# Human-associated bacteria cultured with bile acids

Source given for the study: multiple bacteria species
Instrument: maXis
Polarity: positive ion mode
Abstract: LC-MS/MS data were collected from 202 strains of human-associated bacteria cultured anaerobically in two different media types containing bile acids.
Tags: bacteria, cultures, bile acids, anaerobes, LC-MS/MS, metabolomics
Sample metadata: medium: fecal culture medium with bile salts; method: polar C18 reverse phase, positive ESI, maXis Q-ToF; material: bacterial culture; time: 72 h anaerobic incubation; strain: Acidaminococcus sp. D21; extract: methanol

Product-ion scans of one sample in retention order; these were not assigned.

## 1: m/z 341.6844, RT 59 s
strong (> 25 %): m/z 101.0700,127.0869,255.1472,329.1933
weak (≤ 25 %): m/z 110.0716,136.0647,175.1197,218.0466,226.1237,283.1435

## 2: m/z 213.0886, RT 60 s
strong (> 25 %): m/z 125.0710
weak (≤ 25 %): m/z 84.0815,84.9622,126.0765,153.0404,153.0655,154.0734,162.9689,173.0960,195.0751

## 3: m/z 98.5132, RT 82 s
strong (> 25 %): m/z 80.9730,90.9511
weak (≤ 25 %): m/z 81.9399

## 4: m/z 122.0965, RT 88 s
strong (> 25 %): m/z 77.0390,79.0549,103.0558,105.0699
weak (≤ 25 %): m/z 78.0410,90.9464,95.0481,104.0563,105.0437,106.0727

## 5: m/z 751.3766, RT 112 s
strong (> 25 %): m/z 751.3700
weak (≤ 25 %): m/z 171.1206,172.1475,301.1893,330.9821,428.3029,469.2794,527.3000,540.0180,622.0272

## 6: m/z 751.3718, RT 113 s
strong (> 25 %): m/z 244.1679,751.3776
weak (≤ 25 %): m/z 246.0225,301.1874,380.1481,381.1495,556.5582,590.1617,689.7095,711.9347

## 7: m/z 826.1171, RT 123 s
strong (> 25 %): m/z 188.0699,622.0282
weak (≤ 25 %): m/z 143.0316,145.1001,189.0778,205.0970,280.1215,412.1615,623.0330,691.3678

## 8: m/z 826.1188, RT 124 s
strong (> 25 %): m/z 188.0702,622.0289
weak (≤ 25 %): m/z 146.0596,189.0749,205.0979,206.0979,623.0293,624.0374

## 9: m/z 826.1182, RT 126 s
strong (> 25 %): m/z 188.0715,622.0293
weak (≤ 25 %): m/z 146.0595,159.0895,189.0762,205.0976,540.0084,623.0296,624.0341

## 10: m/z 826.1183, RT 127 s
strong (> 25 %): m/z 188.0713,622.0282
weak (≤ 25 %): m/z 189.0737,205.0982,540.0092,623.0327,624.0173

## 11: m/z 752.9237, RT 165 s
strong (> 25 %): m/z 171.0774,215.1416,340.1646,453.2509,465.2302,653.3516,654.3652
weak (≤ 25 %): m/z 216.1408,227.1090,583.3003

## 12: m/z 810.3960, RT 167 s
strong (> 25 %): m/z 183.1495,415.2307,810.3982
weak (≤ 25 %): m/z 155.0815,211.1472,284.1246,369.1696,708.3452,708.8500,806.3759

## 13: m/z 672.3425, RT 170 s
strong (> 25 %): m/z 86.0993,102.0541,208.0772,254.1517,284.1249,397.2085,467.1927,625.3154,657.3243,658.3224

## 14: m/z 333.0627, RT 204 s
strong (> 25 %): m/z 333.0643
weak (≤ 25 %): m/z 120.0834,130.0615,141.0789,162.0584,220.1376,239.9971,267.0819,285.1114,313.2121

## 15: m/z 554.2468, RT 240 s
strong (> 25 %): m/z 554.2468
weak (≤ 25 %): m/z 148.0060,393.0835,501.2277,502.2578,518.2193,519.2397,536.2365,537.2426,538.2440

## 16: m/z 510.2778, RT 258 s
strong (> 25 %): m/z 510.2776
weak (≤ 25 %): m/z 90.9996,180.0797,302.1798,306.8681,329.9181,331.2198,341.2071,351.1955,434.7108

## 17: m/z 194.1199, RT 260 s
strong (> 25 %): m/z 107.0494,135.0445
weak (≤ 25 %): m/z 92.9006,103.0611,123.0143,136.0454,151.0355,155.0840,169.9894,186.9377

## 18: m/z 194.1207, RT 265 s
strong (> 25 %): m/z 107.0477,135.0452
weak (≤ 25 %): m/z 77.0422,98.0628,98.9889,136.0499,168.9819,170.9125,180.9089,194.1225

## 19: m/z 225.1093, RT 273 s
strong (> 25 %): m/z 95.0843,97.9666,118.9210,123.0399,125.0718,190.9985,207.0317,208.0321,209.0138,210.0150

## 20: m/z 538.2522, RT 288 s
strong (> 25 %): m/z 520.2374,538.2531
weak (≤ 25 %): m/z 99.9879,184.0754,245.1518,322.1406,350.2271,368.0081,502.2343,522.2509

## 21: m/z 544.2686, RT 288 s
strong (> 25 %): m/z 544.2623
weak (≤ 25 %): m/z 183.1107,191.0023,212.1607,242.0157,242.0391,248.9451,321.2674,430.7936,484.5322

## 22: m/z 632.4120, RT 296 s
strong (> 25 %): m/z 355.2632,356.2675
weak (≤ 25 %): m/z 373.2734,419.2629,431.2796,447.2410,448.2478,465.2534,466.2571,483.2694

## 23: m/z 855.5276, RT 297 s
strong (> 25 %): m/z 447.2416,465.2513,855.5260
weak (≤ 25 %): m/z 201.1238,217.1386,355.2579,448.2381,453.2624,463.0468,483.2701

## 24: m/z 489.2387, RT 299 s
strong (> 25 %): m/z 355.2605,431.2797,433.2377,434.2472,447.2413,453.2531,454.2629,465.2477,483.2602
weak (≤ 25 %): m/z 80.9472

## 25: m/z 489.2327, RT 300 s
strong (> 25 %): m/z 80.9490,159.1192,429.2297,431.2871,447.2420,453.2573,456.2513,465.2470
weak (≤ 25 %): m/z 185.1317,448.2488

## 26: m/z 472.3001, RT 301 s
strong (> 25 %): m/z 355.2597,431.2749,465.2576,472.3059
weak (≤ 25 %): m/z 112.0825,246.1089,358.8084,359.0386,419.7055,447.2430

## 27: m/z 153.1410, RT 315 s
strong (> 25 %): m/z 153.1387
weak (≤ 25 %): m/z 90.9049,91.0475,93.0468,109.0520,111.0934,113.9688,118.9433,121.0742,136.9296

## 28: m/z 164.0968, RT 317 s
strong (> 25 %): m/z 84.9594
weak (≤ 25 %): m/z 82.0642,99.0135,102.9707,108.0701,114.9702,115.0071,118.0242,120.9790,132.9688

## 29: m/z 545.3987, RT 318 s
strong (> 25 %): m/z 545.3988
weak (≤ 25 %): m/z 336.2534,339.2152,352.9837,379.8904,391.6667,416.3151,429.1109,431.0905,542.9562

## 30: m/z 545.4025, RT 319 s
strong (> 25 %): m/z 545.4018
weak (≤ 25 %): m/z 142.0284,167.9235,245.0875,290.8799,315.9145,338.9861,361.7419,383.0038,530.7414
